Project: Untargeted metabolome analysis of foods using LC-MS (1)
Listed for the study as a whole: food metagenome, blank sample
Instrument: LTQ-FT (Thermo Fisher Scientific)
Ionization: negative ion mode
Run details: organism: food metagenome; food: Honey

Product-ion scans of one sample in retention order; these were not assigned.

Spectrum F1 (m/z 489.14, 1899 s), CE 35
m/z:199.13 | rel:6
m/z:203.12 | rel:9
m/z:255.06 | rel:16
m/z:309.17 | rel:5
m/z:319.23 | rel:15
m/z:327.20 | rel:17
m/z:363.19 | rel:6
m/z:365.18 | rel:65
m/z:369.19 | rel:100
m/z:381.18 | rel:28
m/z:399.19 | rel:58
m/z:427.38 | rel:5
m/z:445.11 | rel:16
m/z:471.20 | rel:24

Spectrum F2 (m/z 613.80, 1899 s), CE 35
m/z:433.16 | rel:36
m/z:434.26 | rel:17
m/z:450.34 | rel:23
m/z:451.41 | rel:17
m/z:455.37 | rel:18
m/z:479.27 | rel:17
m/z:523.22 | rel:100
m/z:524.29 | rel:85
m/z:542.39 | rel:16
m/z:553.42 | rel:26
m/z:567.09 | rel:27
m/z:569.17 | rel:41
m/z:594.18 | rel:16
m/z:595.18 | rel:20

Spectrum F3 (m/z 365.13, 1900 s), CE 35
m/z:161.08 | rel:10
m/z:203.16 | rel:52
m/z:245.15 | rel:50
m/z:275.10 | rel:100
m/z:287.13 | rel:5
m/z:293.28 | rel:20
m/z:303.22 | rel:11
m/z:305.16 | rel:20
m/z:317.24 | rel:35
m/z:319.18 | rel:19
m/z:321.19 | rel:15
m/z:323.03 | rel:15
m/z:335.28 | rel:5
m/z:347.13 | rel:29

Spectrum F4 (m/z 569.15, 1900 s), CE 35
m/z:369.19 | rel:6
m/z:389.17 | rel:100
m/z:407.20 | rel:6
m/z:449.25 | rel:6
m/z:457.10 | rel:7
m/z:461.31 | rel:7
m/z:478.44 | rel:25
m/z:479.30 | rel:47
m/z:500.44 | rel:7
m/z:508.94 | rel:10
m/z:523.29 | rel:18
m/z:550.50 | rel:6
m/z:551.12 | rel:7
m/z:551.86 | rel:7

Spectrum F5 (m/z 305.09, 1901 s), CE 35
m/z:113.01 | rel:27
m/z:118.94 | rel:25
m/z:124.92 | rel:54
m/z:143.04 | rel:86
m/z:161.07 | rel:42
m/z:202.90 | rel:37
m/z:215.08 | rel:58
m/z:241.29 | rel:81
m/z:245.05 | rel:44
m/z:259.07 | rel:44
m/z:261.03 | rel:37
m/z:275.02 | rel:28
m/z:277.13 | rel:28
m/z:287.09 | rel:100

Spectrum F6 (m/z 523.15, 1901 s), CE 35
m/z:237.12 | rel:18
m/z:267.18 | rel:19
m/z:317.18 | rel:20
m/z:389.12 | rel:25
m/z:395.30 | rel:49
m/z:403.27 | rel:48
m/z:433.33 | rel:23
m/z:443.34 | rel:21
m/z:461.32 | rel:28
m/z:476.65 | rel:16
m/z:477.33 | rel:94
m/z:479.23 | rel:100
m/z:487.43 | rel:21
m/z:505.27 | rel:90

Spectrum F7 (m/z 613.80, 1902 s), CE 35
m/z:237.09 | rel:28
m/z:390.35 | rel:20
m/z:392.27 | rel:27
m/z:433.06 | rel:57
m/z:435.50 | rel:64
m/z:438.37 | rel:22
m/z:452.09 | rel:29
m/z:523.31 | rel:100
m/z:524.15 | rel:28
m/z:532.73 | rel:29
m/z:541.28 | rel:38
m/z:567.49 | rel:35
m/z:569.96 | rel:84
m/z:595.50 | rel:74

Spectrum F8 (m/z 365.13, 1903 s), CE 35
m/z:160.87 | rel:6
m/z:203.06 | rel:55
m/z:245.21 | rel:46
m/z:275.06 | rel:100
m/z:289.07 | rel:6
m/z:293.25 | rel:11
m/z:303.16 | rel:11
m/z:305.13 | rel:37
m/z:317.10 | rel:37
m/z:319.08 | rel:12
m/z:321.18 | rel:11
m/z:323.21 | rel:7
m/z:335.32 | rel:9
m/z:346.98 | rel:37

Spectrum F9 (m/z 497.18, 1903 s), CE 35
m/z:173.06 | rel:15
m/z:304.37 | rel:5
m/z:317.15 | rel:12
m/z:320.19 | rel:5
m/z:335.11 | rel:100
m/z:389.12 | rel:6
m/z:407.06 | rel:38
m/z:409.24 | rel:5
m/z:416.34 | rel:6
m/z:436.83 | rel:9
m/z:451.06 | rel:10
m/z:453.15 | rel:5
m/z:461.14 | rel:55
m/z:479.21 | rel:17

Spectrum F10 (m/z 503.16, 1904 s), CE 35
m/z:160.95 | rel:22
m/z:178.99 | rel:59
m/z:221.01 | rel:13
m/z:262.84 | rel:12
m/z:280.92 | rel:11
m/z:323.13 | rel:87
m/z:341.21 | rel:100
m/z:383.13 | rel:6
m/z:413.28 | rel:20
m/z:415.17 | rel:6
m/z:427.11 | rel:8
m/z:442.92 | rel:11
m/z:457.22 | rel:12
m/z:459.30 | rel:17

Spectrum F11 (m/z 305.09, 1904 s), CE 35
m/z:100.98 | rel:23
m/z:112.98 | rel:34
m/z:124.92 | rel:40
m/z:143.03 | rel:70
m/z:160.99 | rel:54
m/z:178.97 | rel:27
m/z:203.20 | rel:51
m/z:215.02 | rel:39
m/z:241.11 | rel:48
m/z:244.92 | rel:21
m/z:259.11 | rel:27
m/z:261.08 | rel:24
m/z:275.04 | rel:27
m/z:287.15 | rel:100

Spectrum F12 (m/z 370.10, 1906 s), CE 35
m/z:323.10 | rel:25
m/z:324.11 | rel:100
m/z:326.22 | rel:1

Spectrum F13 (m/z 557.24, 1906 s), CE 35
m/z:335.03 | rel:5
m/z:337.13 | rel:3
m/z:341.24 | rel:6
m/z:364.80 | rel:3
m/z:375.12 | rel:7
m/z:377.28 | rel:8
m/z:395.27 | rel:8
m/z:437.22 | rel:9
m/z:467.24 | rel:12
m/z:469.41 | rel:7
m/z:511.28 | rel:100
m/z:513.09 | rel:6
m/z:521.30 | rel:3
m/z:539.39 | rel:11

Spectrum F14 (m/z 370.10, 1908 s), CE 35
m/z:323.09 | rel:27
m/z:324.14 | rel:100

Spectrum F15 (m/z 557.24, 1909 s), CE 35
m/z:334.92 | rel:4
m/z:349.17 | rel:3
m/z:377.36 | rel:3
m/z:394.86 | rel:4
m/z:395.54 | rel:4
m/z:437.32 | rel:4
m/z:461.13 | rel:5
m/z:462.23 | rel:3
m/z:467.12 | rel:3
m/z:476.02 | rel:5
m/z:497.28 | rel:11
m/z:511.36 | rel:100
m/z:539.24 | rel:6
m/z:547.77 | rel:4

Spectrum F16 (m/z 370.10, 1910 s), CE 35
m/z:323.13 | rel:16
m/z:324.18 | rel:100

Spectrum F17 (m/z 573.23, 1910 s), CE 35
m/z:249.10 | rel:2
m/z:368.54 | rel:3
m/z:411.31 | rel:2
m/z:439.17 | rel:2
m/z:483.11 | rel:3
m/z:487.30 | rel:2
m/z:493.35 | rel:2
m/z:527.28 | rel:100
m/z:528.44 | rel:2
m/z:539.43 | rel:2
m/z:540.41 | rel:2
m/z:551.21 | rel:3
m/z:555.35 | rel:7
m/z:556.44 | rel:2

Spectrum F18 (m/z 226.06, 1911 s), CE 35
m/z:126.07 | rel:7
m/z:152.97 | rel:4
m/z:153.96 | rel:3
m/z:165.17 | rel:5
m/z:165.84 | rel:6
m/z:171.78 | rel:4
m/z:177.88 | rel:3
m/z:179.16 | rel:34
m/z:179.97 | rel:100
m/z:182.19 | rel:42
m/z:184.03 | rel:3
m/z:198.18 | rel:18
m/z:208.24 | rel:15
m/z:211.23 | rel:18

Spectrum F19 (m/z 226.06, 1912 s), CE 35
m/z:123.21 | rel:4
m/z:140.12 | rel:5
m/z:152.18 | rel:5
m/z:154.11 | rel:11
m/z:161.84 | rel:5
m/z:165.05 | rel:6
m/z:166.25 | rel:4
m/z:179.39 | rel:73
m/z:180.07 | rel:100
m/z:181.98 | rel:26
m/z:183.92 | rel:6
m/z:191.82 | rel:5
m/z:198.12 | rel:23
m/z:208.15 | rel:8

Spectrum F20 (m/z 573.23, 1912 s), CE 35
m/z:179.12 | rel:4
m/z:202.99 | rel:3
m/z:393.42 | rel:4
m/z:411.11 | rel:11
m/z:447.91 | rel:4
m/z:449.17 | rel:4
m/z:453.35 | rel:4
m/z:469.03 | rel:4
m/z:483.31 | rel:6
m/z:487.64 | rel:6
m/z:512.62 | rel:6
m/z:527.33 | rel:100
m/z:529.26 | rel:8
m/z:555.26 | rel:7

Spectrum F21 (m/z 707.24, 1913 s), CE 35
m/z:203.19 | rel:43
m/z:275.25 | rel:46
m/z:317.17 | rel:8
m/z:340.27 | rel:10
m/z:365.13 | rel:100
m/z:527.25 | rel:14
m/z:544.17 | rel:10
m/z:545.24 | rel:30
m/z:576.49 | rel:9
m/z:616.45 | rel:17
m/z:617.24 | rel:22
m/z:645.48 | rel:7
m/z:677.19 | rel:8
m/z:689.32 | rel:8

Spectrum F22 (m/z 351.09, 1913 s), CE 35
m/z:134.94 | rel:8
m/z:173.05 | rel:4
m/z:178.99 | rel:43
m/z:191.02 | rel:100
m/z:306.48 | rel:1
m/z:307.17 | rel:7
m/z:335.10 | rel:2

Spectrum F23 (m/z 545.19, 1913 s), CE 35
m/z:201.08 | rel:17
m/z:237.22 | rel:9
m/z:297.19 | rel:6
m/z:327.35 | rel:15
m/z:365.03 | rel:41
m/z:421.37 | rel:7
m/z:425.23 | rel:18
m/z:437.17 | rel:7
m/z:453.12 | rel:7
m/z:455.15 | rel:100
m/z:485.36 | rel:45
m/z:499.33 | rel:16
m/z:517.22 | rel:11
m/z:527.76 | rel:13

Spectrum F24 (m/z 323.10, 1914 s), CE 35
m/z:100.97 | rel:23
m/z:112.96 | rel:32
m/z:119.02 | rel:5
m/z:125.08 | rel:7
m/z:143.06 | rel:25
m/z:160.91 | rel:100
m/z:179.04 | rel:17
m/z:203.05 | rel:16
m/z:220.98 | rel:18
m/z:233.10 | rel:78
m/z:235.12 | rel:7
m/z:275.08 | rel:9
m/z:277.09 | rel:26
m/z:305.20 | rel:45

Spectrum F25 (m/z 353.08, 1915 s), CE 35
m/z:135.00 | rel:8
m/z:173.05 | rel:5
m/z:178.99 | rel:45
m/z:191.02 | rel:100
m/z:307.13 | rel:6

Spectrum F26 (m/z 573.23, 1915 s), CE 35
m/z:262.34 | rel:3
m/z:321.25 | rel:4
m/z:392.97 | rel:6
m/z:407.57 | rel:3
m/z:411.24 | rel:8
m/z:453.96 | rel:4
m/z:467.18 | rel:4
m/z:483.27 | rel:7
m/z:491.41 | rel:3
m/z:492.42 | rel:7
m/z:527.27 | rel:100
m/z:537.15 | rel:3
m/z:541.63 | rel:7
m/z:555.32 | rel:5

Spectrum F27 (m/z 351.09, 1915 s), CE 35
m/z:142.91 | rel:3
m/z:178.87 | rel:3
m/z:245.13 | rel:2
m/z:261.13 | rel:5
m/z:275.01 | rel:1
m/z:287.18 | rel:2
m/z:305.13 | rel:100
m/z:307.10 | rel:2
m/z:323.17 | rel:2
m/z:333.15 | rel:4

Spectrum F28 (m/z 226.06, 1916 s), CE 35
m/z:111.09 | rel:2
m/z:120.05 | rel:2
m/z:121.73 | rel:2
m/z:142.69 | rel:1
m/z:161.93 | rel:3
m/z:164.06 | rel:5
m/z:166.12 | rel:2
m/z:179.33 | rel:35
m/z:180.04 | rel:100
m/z:182.31 | rel:15
m/z:195.95 | rel:3
m/z:198.16 | rel:7
m/z:206.14 | rel:1
m/z:208.18 | rel:4

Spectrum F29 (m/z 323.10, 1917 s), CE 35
m/z:100.96 | rel:18
m/z:112.98 | rel:30
m/z:130.93 | rel:10
m/z:143.05 | rel:29
m/z:161.01 | rel:100
m/z:167.03 | rel:11
m/z:178.95 | rel:20
m/z:203.12 | rel:10
m/z:220.96 | rel:15
m/z:232.99 | rel:83
m/z:235.15 | rel:8
m/z:263.10 | rel:8
m/z:277.02 | rel:19
m/z:305.11 | rel:30

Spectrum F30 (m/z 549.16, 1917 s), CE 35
m/z:178.92 | rel:1
m/z:251.43 | rel:1
m/z:253.29 | rel:1
m/z:300.00 | rel:1
m/z:308.70 | rel:1
m/z:349.29 | rel:1
m/z:369.38 | rel:3
m/z:372.15 | rel:1
m/z:459.15 | rel:2
m/z:468.45 | rel:2
m/z:487.31 | rel:3
m/z:503.28 | rel:100
m/z:531.09 | rel:9

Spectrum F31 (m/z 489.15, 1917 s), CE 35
m/z:203.16 | rel:8
m/z:255.05 | rel:13
m/z:277.13 | rel:5
m/z:319.23 | rel:13
m/z:327.07 | rel:14
m/z:363.24 | rel:5
m/z:365.19 | rel:53
m/z:369.18 | rel:100
m/z:381.17 | rel:34
m/z:393.24 | rel:5
m/z:399.20 | rel:43
m/z:427.19 | rel:5
m/z:445.25 | rel:12
m/z:471.12 | rel:23

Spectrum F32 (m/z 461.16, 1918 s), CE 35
m/z:160.91 | rel:10
m/z:178.99 | rel:41
m/z:221.11 | rel:100
m/z:281.07 | rel:24
m/z:298.47 | rel:27
m/z:299.15 | rel:65
m/z:341.23 | rel:18
m/z:370.53 | rel:30
m/z:371.29 | rel:52
m/z:401.25 | rel:24
m/z:414.07 | rel:9
m/z:415.18 | rel:14
m/z:442.48 | rel:14
m/z:443.34 | rel:22

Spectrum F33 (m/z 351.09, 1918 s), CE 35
m/z:124.91 | rel:1
m/z:143.08 | rel:4
m/z:179.04 | rel:5
m/z:245.04 | rel:1
m/z:247.09 | rel:1
m/z:261.18 | rel:3
m/z:275.18 | rel:2
m/z:291.18 | rel:1
m/z:305.07 | rel:100
m/z:323.21 | rel:5
m/z:333.15 | rel:4

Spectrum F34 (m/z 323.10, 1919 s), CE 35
m/z:100.98 | rel:20
m/z:112.90 | rel:41
m/z:130.93 | rel:7
m/z:143.05 | rel:25
m/z:161.03 | rel:100
m/z:178.99 | rel:16
m/z:202.97 | rel:14
m/z:221.08 | rel:18
m/z:233.09 | rel:82
m/z:235.13 | rel:8
m/z:275.10 | rel:8
m/z:277.09 | rel:26
m/z:293.19 | rel:8
m/z:305.18 | rel:40

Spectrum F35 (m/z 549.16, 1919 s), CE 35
m/z:249.26 | rel:2
m/z:265.03 | rel:1
m/z:341.28 | rel:2
m/z:370.81 | rel:1
m/z:387.29 | rel:1
m/z:389.23 | rel:1
m/z:410.97 | rel:1
m/z:421.57 | rel:1
m/z:429.37 | rel:1
m/z:459.12 | rel:3
m/z:461.25 | rel:1
m/z:503.20 | rel:100

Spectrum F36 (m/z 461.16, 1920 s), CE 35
m/z:142.87 | rel:14
m/z:160.84 | rel:14
m/z:178.96 | rel:55
m/z:221.03 | rel:100
m/z:280.94 | rel:11
m/z:298.19 | rel:6
m/z:299.12 | rel:67
m/z:341.20 | rel:8
m/z:370.49 | rel:8
m/z:371.25 | rel:29
m/z:400.97 | rel:27
m/z:415.21 | rel:9
m/z:442.36 | rel:10
m/z:443.32 | rel:4

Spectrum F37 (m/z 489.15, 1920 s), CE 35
m/z:203.08 | rel:7
m/z:255.16 | rel:8
m/z:277.20 | rel:4
m/z:319.14 | rel:14
m/z:327.15 | rel:12
m/z:363.12 | rel:7
m/z:365.26 | rel:43
m/z:369.13 | rel:100
m/z:381.24 | rel:25
m/z:399.14 | rel:57
m/z:427.23 | rel:6
m/z:445.13 | rel:9
m/z:470.73 | rel:6
m/z:471.33 | rel:14

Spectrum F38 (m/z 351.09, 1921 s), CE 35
m/z:118.90 | rel:1
m/z:143.02 | rel:2
m/z:161.01 | rel:1
m/z:179.00 | rel:3
m/z:261.17 | rel:4
m/z:274.94 | rel:2
m/z:305.06 | rel:100
m/z:307.33 | rel:1
m/z:323.23 | rel:4
m/z:333.19 | rel:4

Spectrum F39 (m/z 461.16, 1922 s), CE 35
m/z:142.94 | rel:11
m/z:160.99 | rel:8
m/z:179.01 | rel:33
m/z:221.12 | rel:100
m/z:281.21 | rel:10
m/z:298.38 | rel:16
m/z:299.22 | rel:53
m/z:365.14 | rel:5
m/z:370.37 | rel:18
m/z:371.27 | rel:22
m/z:400.66 | rel:5
m/z:401.38 | rel:6
m/z:415.13 | rel:5
m/z:442.07 | rel:6

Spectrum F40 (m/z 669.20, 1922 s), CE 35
m/z:452.22 | rel:8
m/z:472.32 | rel:11
m/z:483.32 | rel:7
m/z:487.92 | rel:7
m/z:489.34 | rel:100
m/z:506.18 | rel:26
m/z:507.33 | rel:14
m/z:556.52 | rel:7
m/z:579.44 | rel:20
m/z:593.64 | rel:9
m/z:609.01 | rel:9
m/z:623.30 | rel:12
m/z:625.31 | rel:18
m/z:651.28 | rel:41

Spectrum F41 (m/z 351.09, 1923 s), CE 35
m/z:134.97 | rel:6
m/z:173.06 | rel:5
m/z:178.98 | rel:41
m/z:191.00 | rel:100
m/z:307.22 | rel:10
m/z:309.20 | rel:2
m/z:335.04 | rel:2

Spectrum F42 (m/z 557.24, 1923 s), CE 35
m/z:233.10 | rel:1
m/z:275.07 | rel:2
m/z:335.08 | rel:3
m/z:389.14 | rel:2
m/z:395.12 | rel:6
m/z:453.46 | rel:2
m/z:461.27 | rel:3
m/z:467.24 | rel:3
m/z:475.04 | rel:2
m/z:476.17 | rel:4
m/z:497.09 | rel:2
m/z:511.27 | rel:100
m/z:513.28 | rel:7
m/z:539.23 | rel:2

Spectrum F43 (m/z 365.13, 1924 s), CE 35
m/z:201.09 | rel:5
m/z:203.06 | rel:45
m/z:215.03 | rel:36
m/z:237.23 | rel:11
m/z:245.08 | rel:26
m/z:274.50 | rel:7
m/z:275.15 | rel:100
m/z:287.20 | rel:4
m/z:293.04 | rel:4
m/z:303.27 | rel:28
m/z:305.14 | rel:19
m/z:317.14 | rel:42
m/z:323.16 | rel:4
m/z:347.09 | rel:18

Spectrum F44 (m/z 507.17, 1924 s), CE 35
m/z:207.18 | rel:24
m/z:227.03 | rel:43
m/z:344.32 | rel:76
m/z:345.21 | rel:34
m/z:359.29 | rel:23
m/z:369.27 | rel:22
m/z:411.21 | rel:24
m/z:416.42 | rel:92
m/z:417.20 | rel:28
m/z:435.30 | rel:23
m/z:447.42 | rel:27
m/z:461.32 | rel:100
m/z:488.66 | rel:44
m/z:489.35 | rel:85

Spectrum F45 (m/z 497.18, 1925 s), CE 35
m/z:173.02 | rel:12
m/z:263.10 | rel:2
m/z:316.72 | rel:3
m/z:317.35 | rel:4
m/z:335.22 | rel:91
m/z:401.13 | rel:2
m/z:407.04 | rel:17
m/z:435.31 | rel:2
m/z:437.02 | rel:7
m/z:450.96 | rel:5
m/z:453.20 | rel:6
m/z:461.23 | rel:100
m/z:467.38 | rel:2
m/z:479.25 | rel:8

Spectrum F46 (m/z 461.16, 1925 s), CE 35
m/z:160.94 | rel:10
m/z:178.93 | rel:48
m/z:180.12 | rel:6
m/z:221.10 | rel:100
m/z:222.16 | rel:16
m/z:264.19 | rel:5
m/z:280.89 | rel:13
m/z:281.96 | rel:5
m/z:284.09 | rel:5
m/z:299.24 | rel:35
m/z:300.20 | rel:23
m/z:372.27 | rel:15
m/z:415.93 | rel:5
m/z:417.60 | rel:5

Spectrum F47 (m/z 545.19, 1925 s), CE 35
m/z:309.22 | rel:32
m/z:320.95 | rel:23
m/z:323.19 | rel:22
m/z:365.13 | rel:90
m/z:367.25 | rel:24
m/z:382.63 | rel:24
m/z:383.26 | rel:26
m/z:425.19 | rel:100
m/z:454.67 | rel:37
m/z:455.28 | rel:79
m/z:485.43 | rel:22
m/z:497.08 | rel:22
m/z:526.53 | rel:25
m/z:527.39 | rel:17

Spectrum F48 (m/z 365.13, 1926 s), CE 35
m/z:201.14 | rel:15
m/z:203.14 | rel:71
m/z:215.12 | rel:100
m/z:225.22 | rel:14
m/z:237.18 | rel:43
m/z:245.11 | rel:63
m/z:275.08 | rel:93
m/z:284.98 | rel:13
m/z:303.29 | rel:79
m/z:305.03 | rel:19
m/z:317.16 | rel:31
m/z:319.17 | rel:14
m/z:323.16 | rel:11
m/z:347.24 | rel:36

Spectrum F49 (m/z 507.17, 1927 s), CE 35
m/z:326.12 | rel:30
m/z:344.06 | rel:15
m/z:345.12 | rel:26
m/z:387.42 | rel:22
m/z:411.36 | rel:10
m/z:416.38 | rel:39
m/z:417.28 | rel:40
m/z:446.38 | rel:10
m/z:447.27 | rel:12
m/z:461.07 | rel:100
m/z:463.25 | rel:14
m/z:472.14 | rel:17
m/z:488.59 | rel:33
m/z:489.47 | rel:66

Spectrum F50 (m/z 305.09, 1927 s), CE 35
m/z:100.97 | rel:30
m/z:112.99 | rel:47
m/z:124.96 | rel:37
m/z:143.01 | rel:80
m/z:160.86 | rel:49
m/z:178.94 | rel:38
m/z:203.10 | rel:27
m/z:214.94 | rel:47
m/z:241.20 | rel:100
m/z:245.03 | rel:37
m/z:259.15 | rel:30
m/z:261.05 | rel:38
m/z:275.19 | rel:42
m/z:287.12 | rel:86

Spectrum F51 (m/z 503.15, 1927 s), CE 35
m/z:179.09 | rel:56
m/z:221.07 | rel:21
m/z:263.04 | rel:8
m/z:280.82 | rel:15
m/z:323.15 | rel:100
m/z:340.30 | rel:9
m/z:341.32 | rel:28
m/z:383.12 | rel:17
m/z:413.11 | rel:40
m/z:443.26 | rel:16
m/z:457.06 | rel:8
m/z:467.28 | rel:8
m/z:484.94 | rel:21
m/z:485.64 | rel:15

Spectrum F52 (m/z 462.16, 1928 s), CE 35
m/z:142.94 | rel:18
m/z:143.96 | rel:15
m/z:179.01 | rel:78
m/z:180.01 | rel:16
m/z:209.90 | rel:12
m/z:221.13 | rel:100
m/z:222.32 | rel:17
m/z:263.03 | rel:28
m/z:299.08 | rel:55
m/z:300.19 | rel:57
m/z:371.37 | rel:11
m/z:372.34 | rel:74
m/z:425.93 | rel:19
m/z:432.35 | rel:20

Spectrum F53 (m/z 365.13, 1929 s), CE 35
m/z:201.09 | rel:15
m/z:203.09 | rel:43
m/z:215.11 | rel:100
m/z:225.12 | rel:9
m/z:237.19 | rel:37
m/z:245.06 | rel:58
m/z:275.08 | rel:94
m/z:285.07 | rel:38
m/z:293.13 | rel:8
m/z:303.27 | rel:83
m/z:305.17 | rel:20
m/z:317.20 | rel:39
m/z:321.10 | rel:11
m/z:347.03 | rel:32

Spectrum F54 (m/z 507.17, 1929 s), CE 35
m/z:307.23 | rel:15
m/z:326.21 | rel:24
m/z:327.23 | rel:19
m/z:344.22 | rel:23
m/z:345.24 | rel:14
m/z:416.17 | rel:54
m/z:417.28 | rel:56
m/z:426.72 | rel:14
m/z:446.33 | rel:57
m/z:460.63 | rel:17
m/z:461.27 | rel:100
m/z:462.24 | rel:17
m/z:486.99 | rel:14
m/z:489.25 | rel:40

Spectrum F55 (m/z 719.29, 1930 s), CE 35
m/z:252.17 | rel:8
m/z:441.30 | rel:14
m/z:551.59 | rel:9
m/z:557.42 | rel:31
m/z:623.78 | rel:23
m/z:627.06 | rel:12
m/z:629.38 | rel:17
m/z:637.62 | rel:12
m/z:673.35 | rel:100
m/z:674.17 | rel:14
m/z:675.14 | rel:8
m/z:683.54 | rel:13
m/z:701.21 | rel:9
m/z:709.76 | rel:13

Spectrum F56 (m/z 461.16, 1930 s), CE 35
m/z:142.99 | rel:17
m/z:160.91 | rel:21
m/z:178.96 | rel:70
m/z:180.04 | rel:21
m/z:221.08 | rel:100
m/z:222.26 | rel:19
m/z:240.14 | rel:20
m/z:299.12 | rel:40
m/z:300.12 | rel:57
m/z:372.31 | rel:27
m/z:402.32 | rel:33
m/z:416.21 | rel:16
m/z:418.30 | rel:19
m/z:444.15 | rel:22

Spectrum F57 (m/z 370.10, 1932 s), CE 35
m/z:323.11 | rel:33
m/z:324.13 | rel:100

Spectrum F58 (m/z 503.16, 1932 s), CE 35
m/z:161.05 | rel:49
m/z:179.05 | rel:96
m/z:221.04 | rel:28
m/z:262.86 | rel:23
m/z:267.31 | rel:10
m/z:297.21 | rel:15
m/z:323.19 | rel:98
m/z:341.17 | rel:100
m/z:383.16 | rel:39
m/z:412.20 | rel:14
m/z:413.33 | rel:51
m/z:443.15 | rel:46
m/z:457.09 | rel:25
m/z:485.18 | rel:35

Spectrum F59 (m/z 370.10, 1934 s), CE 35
m/z:208.10 | rel:1
m/z:323.20 | rel:32
m/z:324.14 | rel:100

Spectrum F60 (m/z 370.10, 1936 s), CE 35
m/z:136.02 | rel:1
m/z:208.00 | rel:1
m/z:323.17 | rel:43
m/z:324.14 | rel:100
m/z:352.10 | rel:1
